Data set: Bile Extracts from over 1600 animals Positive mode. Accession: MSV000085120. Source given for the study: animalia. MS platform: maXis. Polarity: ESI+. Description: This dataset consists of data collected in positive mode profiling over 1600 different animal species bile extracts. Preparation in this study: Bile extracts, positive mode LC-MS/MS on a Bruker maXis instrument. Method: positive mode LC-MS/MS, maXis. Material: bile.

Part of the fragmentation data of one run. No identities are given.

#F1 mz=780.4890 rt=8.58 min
TOP [70-100%]: 184.0736
MID [10-30%]: 146.9799,158.9624,185.0773,200.9541,226.9525,780.4933
LOW [0-10%]: 184.0296,336.9282,441.3098

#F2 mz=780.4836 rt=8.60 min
TOP [70-100%]: 184.0736
MID [10-30%]: 185.0770,226.9459,441.2931,711.4985
LOW [0-10%]: 146.9821,158.9682,200.9512,378.9107,778.5511

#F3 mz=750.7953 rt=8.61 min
TOP [70-100%]: 184.0730
HIGH [30-70%]: 226.9512
MID [10-30%]: 200.9559,216.9229,226.9185,289.2074,342.8750,420.8728
LOW [0-10%]: 218.9174,410.8584

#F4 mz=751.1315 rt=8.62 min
TOP [70-100%]: 184.0724
HIGH [30-70%]: 226.9501
MID [10-30%]: 146.9825,200.9467,216.9179,218.9238,261.1275,313.2765,352.9007,412.8502

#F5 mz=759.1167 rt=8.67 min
TOP [70-100%]: 184.0716
HIGH [30-70%]: 226.9492
MID [10-30%]: 146.9841,158.9634,216.9203,294.9397,352.8852,362.9273,422.8746
LOW [0-10%]: 621.4677

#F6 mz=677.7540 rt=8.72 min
TOP [70-100%]: 200.9523
HIGH [30-70%]: 336.9298
MID [10-30%]: 226.9528,675.5348
LOW [0-10%]: 158.9493,216.9219,218.9179,336.8741,404.8788,472.8993

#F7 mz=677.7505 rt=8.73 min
TOP [70-100%]: 200.9536
HIGH [30-70%]: 336.9305
MID [10-30%]: 226.9516
LOW [0-10%]: 184.0813,199.0960,245.1509,270.9759,404.9124,481.2686,525.2737

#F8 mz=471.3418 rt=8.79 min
TOP [70-100%]: 245.1471
HIGH [30-70%]: 200.9545
MID [10-30%]: 246.1540,271.1673
LOW [0-10%]: 134.0861,135.0069,216.9223,242.8351,272.1566

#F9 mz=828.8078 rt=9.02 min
TOP [70-100%]: 226.9523
HIGH [30-70%]: 184.0740
MID [10-30%]: 146.9826,158.9647,216.9201,362.9338
LOW [0-10%]: 200.9491,286.9512,352.9004,354.8866

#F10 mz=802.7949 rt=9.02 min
TOP [70-100%]: 184.0726
MID [10-30%]: 200.9517,218.9210,226.9487
LOW [0-10%]: 158.9606,216.9144,270.9740,336.9249,394.8870,619.4648

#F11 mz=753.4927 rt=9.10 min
TOP [70-100%]: 184.0719
HIGH [30-70%]: 226.9512
MID [10-30%]: 158.9665,216.9227,218.9196,226.9215,244.9749,344.8517,352.8988
LOW [0-10%]: 135.0053

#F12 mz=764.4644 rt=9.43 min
TOP [70-100%]: 158.9648
HIGH [30-70%]: 226.9499
MID [10-30%]: 560.5001,561.5049
LOW [0-10%]: 158.9200,184.0713,216.9261,218.9189,226.9032,560.4151
